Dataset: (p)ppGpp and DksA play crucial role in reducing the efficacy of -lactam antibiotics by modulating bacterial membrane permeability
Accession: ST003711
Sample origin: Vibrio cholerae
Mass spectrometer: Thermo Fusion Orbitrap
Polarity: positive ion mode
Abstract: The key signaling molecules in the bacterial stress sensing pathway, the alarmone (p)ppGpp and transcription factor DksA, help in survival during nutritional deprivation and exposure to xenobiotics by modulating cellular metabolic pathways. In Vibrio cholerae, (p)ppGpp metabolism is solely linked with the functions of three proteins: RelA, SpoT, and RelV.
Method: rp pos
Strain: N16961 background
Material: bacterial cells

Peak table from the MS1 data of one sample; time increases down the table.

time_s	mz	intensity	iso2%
162	179.1795	5.1e3	-
162	200.9724	3.8e3	-
164	246.1448	1.1e4	-
164	131.1067	6.8e3	-
164	147.0441	5.9e3	-
164	90.0632	5.8e3	-
164	266.0337	5.3e3	-
164	219.2108	4.7e3	-
164	242.2196	4.6e3	-
164	155.1341	3.9e3	-
166	136.0757	3.5e4	-
166	123.0441	1.2e4	-
166	298.0861	9.2e3	-
166	79.0544	9.2e3	-
166	193.1218	7.6e3	-
166	369.3517	7.3e3	-
166	153.0546	6.1e3	-
166	115.0867	4.3e3	-
166	163.0754	3.8e3	-
167	165.0910	3.9e4	-
167	213.1234	5.3e3	-
167	594.1581	5.1e3	-
167	251.2007	4.9e3	-
167	321.3195	4.5e3	-
169	107.9505	6.1e3	-
169	265.0853	6.0e3	-
169	142.1308	6.0e3	-
171	105.0034	2.6e4	-
171	406.3530	9.5e3	-
171	218.2196	8.2e3	-
171	119.0704	6.6e3	-
171	105.9349	5.8e3	-
171	143.9969	4.8e3	-
171	241.9541	4.4e3	-
173	130.9652	2.9e4	-
173	90.9478	1.5e4	-
173	191.9719	1.5e4	-
173	146.9376	1.2e4	-
173	125.0026	1.1e4	-
173	163.0390	4.5e3	-
175	281.0512	1.2e4	-
175	221.0844	7.6e3	-
175	97.0077	5.7e3	-
175	197.1159	4.3e3	-
175	173.0806	4.1e3	-
176	165.0910	3.7e4	-
176	219.1339	2.8e4	-
176	151.1482	1.1e4	-
176	197.1900	9.6e3	-
176	201.1849	7.9e3	-
178	240.1651	9.4e3	-
178	260.1970	8.9e3	-
178	81.0449	5.3e3	-
178	406.1459	4.8e3	-
178	134.0893	3.5e3	-
180	177.9560	4.1e4	-
180	259.0925	3.9e4	-
180	133.1010	1.5e4	-
180	281.0745	1.0e4	-
180	158.0812	7.0e3	-
182	111.0234	1.9e4	-
182	233.1497	1.4e4	-
182	374.1033	1.1e4	-
182	239.0950	9.7e3	-
182	227.1642	6.0e3	-
182	280.0968	5.4e3	-
182	359.3157	4.9e3	-
182	241.2048	4.0e3	-
183	265.2526	9.4e3	-
183	113.0234	8.9e3	-
183	307.1905	7.7e3	-
183	179.1066	6.1e3	-
185	183.1014	1.0e4	-
185	203.1066	5.1e3	-
185	189.0006	4.1e3	-
187	308.0812	2.6e4	-
187	406.3529	1.7e4	-
187	154.0839	1.6e4	-
187	356.0692	1.1e4	-
187	373.0807	6.8e3	-
187	130.1308	4.3e3	-
187	167.0694	3.7e3	-
189	141.0910	1.6e4	-
189	635.1418	1.0e4	-
189	237.1848	6.1e3	-
189	191.1794	5.3e3	-
189	128.1071	4.8e3	-
189	213.9226	4.5e3	-
189	153.0547	4.4e3	-
189	428.3819	3.8e3	-
190	115.0390	7.7e3	-
190	207.1591	6.0e3	-
192	291.1187	3.5e4	-
192	220.0638	2.8e4	-
192	255.1956	6.7e3	-
192	152.0165	6.2e3	-
192	197.1167	4.8e3	-
192	207.2108	4.4e3	-
192	231.1955	3.8e3	-
194	211.2057	9.1e3	-
194	375.1875	8.5e3	-
194	297.2789	4.9e3	-
194	218.1832	4.9e3	-
194	163.0754	4.4e3	-
194	93.0128	4.4e3	-
194	251.2370	4.2e3	-
194	257.2111	3.9e3	-
194	306.2428	3.3e3	-
196	127.0503	3.1e4	-
196	165.1387	8.2e3	-
196	143.9591	7.4e3	-
196	278.1170	6.4e3	-
196	285.2426	6.2e3	-
196	158.0029	4.1e3	-
196	180.1019	4.0e3	-
196	383.1677	3.9e3	-
196	431.0860	3.8e3	-
197	165.0910	4.0e4	-
197	177.9923	1.5e4	-
197	113.9638	5.7e3	-
197	464.1306	5.1e3	-
197	316.1332	5.0e3	-
197	107.9505	5.0e3	-
197	145.0860	4.9e3	-
197	270.2509	4.9e3	-
197	144.1100	4.9e3	-
197	203.1431	4.1e3	-
197	267.1957	4.0e3	-
197	127.0346	3.8e3	-
199	215.2006	7.2e3	-
199	117.0547	6.7e3	-
199	175.1329	6.3e3	-
199	189.1121	6.3e3	-
199	227.1642	5.6e3	-
199	163.0390	5.5e3	-
199	181.0854	5.1e3	-
199	211.1329	4.5e3	-
199	142.0863	4.2e3	-
201	169.0472	3.9e4	-
201	129.0547	2.7e4	-
201	183.1015	9.9e3	-
201	142.1308	5.0e3	-
201	179.1794	4.9e3	-
201	141.0659	4.7e3	-
201	272.2302	4.6e3	-
201	151.0088	4.5e3	-
201	286.2822	4.3e3	-
203	306.0809	1.8e4	-
203	141.0910	1.5e4	-
203	151.0754	1.4e4	-
203	115.0389	8.4e3	-
203	100.0839	8.4e3	-
203	131.9505	6.0e3	-
203	300.2616	4.3e3	-
203	116.0166	4.0e3	-
203	125.0710	3.8e3	-
205	421.3223	8.1e3	-
205	126.0550	8.0e3	-
205	131.0016	4.9e3	-
205	115.0503	4.0e3	-
205	136.1050	4.0e3	-
205	139.0390	3.6e3	-
206	276.1554	1.3e4	-
206	310.2071	7.2e3	-
206	245.9490	7.1e3	-
206	131.0340	5.1e3	-
206	223.0965	5.0e3	-
206	111.0554	4.5e3	-
206	203.1279	3.8e3	-
208	130.9653	2.9e4	-
208	259.0925	9.9e3	-
208	152.0165	5.3e3	-
208	160.0968	4.7e3	-
210	133.1013	1.4e4	-
210	375.1878	1.1e4	-
210	193.1218	7.5e3	-
210	95.0605	6.4e3	-
210	299.1264	5.6e3	-
210	203.1431	5.2e3	-
210	148.0605	4.2e3	-
210	107.0524	3.3e3	-
212	441.2977	1.6e4	-
212	163.1482	6.8e3	-
212	179.1065	5.0e3	-
212	93.0128	4.4e3	-
213	251.0639	1.4e4	-
213	248.9674	7.8e3	-
213	193.1223	7.0e3	-
213	197.1167	5.4e3	-
213	237.1845	5.3e3	-
213	239.1489	5.2e3	-
213	195.1000	5.1e3	-
213	112.0758	5.0e3	-
213	112.0839	4.5e3	-
213	194.1621	4.4e3	-
213	222.1125	4.1e3	-
215	230.6294	1.5e4	-
215	118.0500	8.9e3	-
215	241.9540	7.8e3	-
215	265.2164	6.4e3	-
